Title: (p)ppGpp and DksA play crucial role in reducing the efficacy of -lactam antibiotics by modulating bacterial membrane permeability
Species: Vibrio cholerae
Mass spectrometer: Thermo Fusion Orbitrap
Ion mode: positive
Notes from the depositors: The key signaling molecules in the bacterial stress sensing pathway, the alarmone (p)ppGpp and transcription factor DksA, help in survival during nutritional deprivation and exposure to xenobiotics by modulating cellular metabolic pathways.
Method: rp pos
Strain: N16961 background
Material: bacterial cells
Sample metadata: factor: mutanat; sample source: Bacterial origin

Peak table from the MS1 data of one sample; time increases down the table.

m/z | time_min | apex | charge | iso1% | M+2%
402.162 | 3.88 | 1.3e4 | - | - | -
590.136 | 3.88 | 1.2e4 | - | - | -
276.156 | 3.88 | 9.0e3 | - | - | -
131.070 | 3.88 | 8.3e3 | - | - | -
371.051 | 3.88 | 7.8e3 | - | - | -
347.193 | 3.88 | 7.5e3 | - | - | -
575.125 | 3.91 | 3.8e4 | - | - | -
400.031 | 3.91 | 3.3e4 | - | - | -
563.648 | 3.91 | 2.8e4 | - | - | -
385.057 | 3.91 | 2.5e4 | - | - | -
314.146 | 3.91 | 2.4e4 | - | - | -
403.230 | 3.91 | 2.3e4 | - | - | -
356.157 | 3.91 | 1.7e4 | - | - | -
337.063 | 3.91 | 1.4e4 | - | - | -
621.121 | 3.91 | 1.1e4 | - | - | -
382.172 | 3.91 | 8.4e3 | - | - | -
290.171 | 3.94 | 3.5e4 | - | - | -
322.055 | 3.97 | 1.4e4 | - | - | -
469.098 | 3.97 | 9.2e3 | - | - | -
180.102 | 3.97 | 7.2e3 | - | - | -
378.081 | 4.00 | 3.2e4 | - | - | -
387.122 | 4.00 | 1.9e4 | - | - | -
320.182 | 4.00 | 8.0e3 | - | - | -
306.166 | 4.00 | 7.8e3 | - | - | -
260.161 | 4.03 | 2.0e4 | - | - | -
902.172 | 4.03 | 1.8e4 | - | - | -
332.280 | 4.03 | 7.6e3 | - | - | -
277.249 | 4.03 | 6.5e3 | - | - | -
176.984 | 4.03 | 5.3e3 | - | - | -
148.976 | 4.06 | 4.0e4 | - | - | -
605.676 | 4.06 | 1.7e4 | - | - | -
276.119 | 4.06 | 1.4e4 | - | - | -
181.122 | 4.06 | 8.6e3 | - | - | -
280.994 | 4.06 | 6.8e3 | - | - | -
616.667 | 4.06 | 6.3e3 | - | - | -
237.184 | 4.06 | 6.1e3 | - | - | -
193.121 | 4.06 | 5.5e3 | - | - | -
172.141 | 4.06 | 4.7e3 | - | - | -
123.044 | 4.06 | 4.3e3 | - | - | -
195.101 | 4.06 | 3.7e3 | - | - | -
197.117 | 4.06 | 3.5e3 | - | - | -
173.079 | 4.09 | 1.7e4 | - | - | -
100.112 | 4.09 | 7.9e3 | - | - | -
328.151 | 4.09 | 5.9e3 | - | - | -
218.220 | 4.09 | 5.9e3 | - | - | -
187.169 | 4.09 | 5.1e3 | - | - | -
207.159 | 4.09 | 4.1e3 | - | - | -
189.123 | 4.12 | 1.9e4 | - | - | -
151.097 | 4.12 | 1.1e4 | - | - | -
183.101 | 4.12 | 8.5e3 | - | - | -
198.037 | 4.12 | 7.7e3 | - | - | -
394.347 | 4.12 | 5.5e3 | - | - | -
243.232 | 4.12 | 5.0e3 | - | - | -
203.107 | 4.12 | 4.7e3 | - | - | -
119.070 | 4.12 | 3.7e3 | - | - | -
737.320 | 4.15 | 3.8e4 | 1 | 28 | -
195.123 | 4.15 | 1.9e4 | - | - | -
174.128 | 4.15 | 5.8e3 | - | - | -
213.221 | 4.15 | 4.4e3 | - | - | -
334.161 | 4.18 | 2.4e4 | - | - | -
348.177 | 4.18 | 2.2e4 | - | - | -
285.243 | 4.18 | 7.4e3 | - | - | -
222.113 | 4.18 | 6.8e3 | - | - | -
224.078 | 4.18 | 6.1e3 | - | - | -
247.227 | 4.18 | 5.8e3 | - | - | -
238.079 | 4.18 | 5.4e3 | - | - | -
316.133 | 4.18 | 4.8e3 | - | - | -
193.122 | 4.18 | 4.0e3 | - | - | -
464.081 | 4.21 | 4.0e4 | - | - | -
205.122 | 4.21 | 6.0e3 | - | - | -
196.003 | 4.21 | 5.3e3 | - | - | -
136.105 | 4.21 | 4.8e3 | - | - | -
176.055 | 4.21 | 4.2e3 | - | - | -
378.102 | 4.24 | 9.2e3 | - | - | -
241.205 | 4.24 | 6.7e3 | - | - | -
282.279 | 4.24 | 6.1e3 | - | - | -
143.082 | 4.24 | 5.9e3 | - | - | -
164.979 | 4.24 | 5.3e3 | - | - | -
357.067 | 4.24 | 5.2e3 | - | - | -
375.224 | 4.27 | 3.9e4 | - | - | -
601.662 | 4.27 | 2.2e4 | - | - | -
304.150 | 4.27 | 1.1e4 | - | - | -
201.149 | 4.27 | 1.1e4 | - | - | -
375.188 | 4.27 | 9.8e3 | - | - | -
128.071 | 4.27 | 7.6e3 | - | - | -
100.039 | 4.27 | 6.3e3 | - | - | -
241.954 | 4.27 | 5.9e3 | - | - | -
299.126 | 4.27 | 5.8e3 | - | - | -
203.128 | 4.27 | 5.6e3 | - | - | -
255.196 | 4.27 | 5.1e3 | - | - | -
141.066 | 4.27 | 5.0e3 | - | - | -
191.179 | 4.27 | 4.5e3 | - | - | -
793.273 | 4.30 | 2.0e4 | - | - | -
181.987 | 4.30 | 1.8e4 | - | - | -
141.091 | 4.30 | 1.6e4 | - | - | -
227.064 | 4.30 | 1.5e4 | - | - | -
351.041 | 4.30 | 1.2e4 | - | - | -
171.102 | 4.30 | 9.6e3 | - | - | -
183.102 | 4.30 | 8.8e3 | - | - | -
163.148 | 4.30 | 6.5e3 | - | - | -
100.084 | 4.30 | 5.8e3 | - | - | -
244.111 | 4.33 | 3.5e4 | - | - | -
345.213 | 4.33 | 3.3e4 | - | - | -
395.677 | 4.33 | 3.2e4 | - | - | -
208.133 | 4.33 | 1.2e4 | - | - | -
205.082 | 4.33 | 8.9e3 | - | - | -
129.066 | 4.33 | 5.8e3 | - | - | -
152.969 | 4.33 | 4.9e3 | - | - | -
609.657 | 4.36 | 4.2e4 | - | - | -
624.134 | 4.36 | 3.8e4 | 1 | 60 | -
630.652 | 4.36 | 3.3e4 | - | - | -
635.628 | 4.36 | 2.5e4 | - | - | -
628.144 | 4.36 | 2.3e4 | - | - | -
638.634 | 4.36 | 1.6e4 | - | - | -
610.159 | 4.36 | 1.5e4 | - | - | -
357.250 | 4.36 | 1.2e4 | - | - | -
239.237 | 4.36 | 4.9e3 | - | - | -
320.072 | 4.41 | 3.5e4 | - | - | -
215.139 | 4.41 | 2.7e4 | - | - | -
346.071 | 4.41 | 2.6e4 | - | - | -
363.176 | 4.41 | 2.3e4 | - | - | -
138.055 | 4.41 | 1.6e4 | - | - | -
376.646 | 4.41 | 1.3e4 | - | - | -
329.182 | 4.41 | 9.6e3 | - | - | -
192.138 | 4.41 | 9.3e3 | - | - | -
126.055 | 4.41 | 7.2e3 | - | - | -
253.253 | 4.41 | 4.8e3 | - | - | -
88.039 | 4.44 | 4.3e3 | - | - | -
344.145 | 4.47 | 9.9e3 | - | - | -
225.185 | 4.47 | 6.8e3 | - | - | -
100.076 | 4.50 | 2.3e4 | - | - | -
212.053 | 4.50 | 2.1e4 | - | - | -
376.172 | 4.50 | 5.0e3 | - | - | -
348.177 | 4.53 | 2.1e4 | - | - | -
586.188 | 4.53 | 1.7e4 | 2 | 51 | -
389.240 | 4.53 | 9.5e3 | - | - | -
762.269 | 4.56 | 3.4e4 | - | - | -
332.182 | 4.56 | 3.1e4 | - | - | -
446.225 | 4.56 | 1.5e4 | - | - | -
195.123 | 4.56 | 7.8e3 | - | - | -
190.071 | 4.56 | 7.4e3 | - | - | -
115.039 | 4.56 | 6.6e3 | - | - | -
193.029 | 4.56 | 6.5e3 | - | - | -
165.139 | 4.56 | 6.0e3 | - | - | -
161.096 | 4.56 | 5.5e3 | - | - | -
152.017 | 4.56 | 3.6e3 | - | - | -
395.677 | 4.59 | 3.6e4 | - | - | -
423.656 | 4.59 | 3.2e4 | - | - | -
768.123 | 4.59 | 1.5e4 | - | - | -
277.265 | 4.59 | 9.2e3 | - | - | -
419.214 | 4.59 | 8.3e3 | - | - | -
173.079 | 4.59 | 5.3e3 | - | - | -
139.139 | 4.59 | 4.6e3 | - | - | -
148.976 | 4.62 | 3.1e4 | - | - | -
302.172 | 4.62 | 1.4e4 | - | - | -
345.213 | 4.65 | 1.8e4 | - | - | -
136.076 | 4.65 | 5.0e3 | - | - | -
748.253 | 4.68 | 3.3e4 | - | - | -
290.171 | 4.68 | 2.8e4 | - | - | -
317.182 | 4.68 | 1.4e4 | - | - | -
404.127 | 4.68 | 1.1e4 | - | - | -
183.101 | 4.68 | 8.3e3 | - | - | -
389.203 | 4.68 | 7.7e3 | - | - | -
248.967 | 4.68 | 6.9e3 | - | - | -
141.055 | 4.68 | 5.2e3 | - | - | -
207.159 | 4.68 | 5.1e3 | - | - | -
469.099 | 4.68 | 3.9e3 | - | - | -
141.091 | 4.71 | 1.6e4 | - | - | -
331.198 | 4.71 | 1.4e4 | - | - | -
298.082 | 4.71 | 1.0e4 | - | - | -
104.071 | 4.71 | 4.7e3 | - | - | -
594.158 | 4.71 | 4.6e3 | - | - | -
162.991 | 4.74 | 4.0e4 | - | - | -
246.145 | 4.74 | 3.8e4 | - | - | -
148.976 | 4.74 | 3.0e4 | - | - | -
77.060 | 4.74 | 8.8e3 | - | - | -
241.954 | 4.74 | 5.0e3 | - | - | -
280.097 | 4.74 | 4.0e3 | - | - | -
332.182 | 4.77 | 3.0e4 | - | - | -
362.138 | 4.77 | 1.7e4 | - | - | -
129.054 | 4.77 | 6.1e3 | - | - | -
394.347 | 4.77 | 6.0e3 | - | - | -
152.969 | 4.77 | 5.5e3 | - | - | -
213.221 | 4.77 | 5.5e3 | - | - | -
537.099 | 4.80 | 2.2e4 | - | - | -
548.090 | 4.80 | 7.7e3 | - | - | -
115.039 | 4.80 | 7.2e3 | - | - | -
205.122 | 4.80 | 6.2e3 | - | - | -
278.135 | 4.80 | 6.1e3 | - | - | -
173.081 | 4.80 | 5.3e3 | - | - | -
129.066 | 4.80 | 5.1e3 | - | - | -
400.146 | 4.83 | 1.2e4 | - | - | -
313.214 | 4.83 | 6.4e3 | - | - | -
151.975 | 4.83 | 6.2e3 | - | - | -
255.268 | 4.83 | 5.8e3 | - | - | -
187.071 | 4.86 | 3.1e4 | - | - | -
271.033 | 4.86 | 2.4e4 | - | - | -
474.118 | 4.86 | 8.9e3 | - | - | -
243.134 | 4.86 | 8.6e3 | - | - | -
141.066 | 4.86 | 6.8e3 | - | - | -
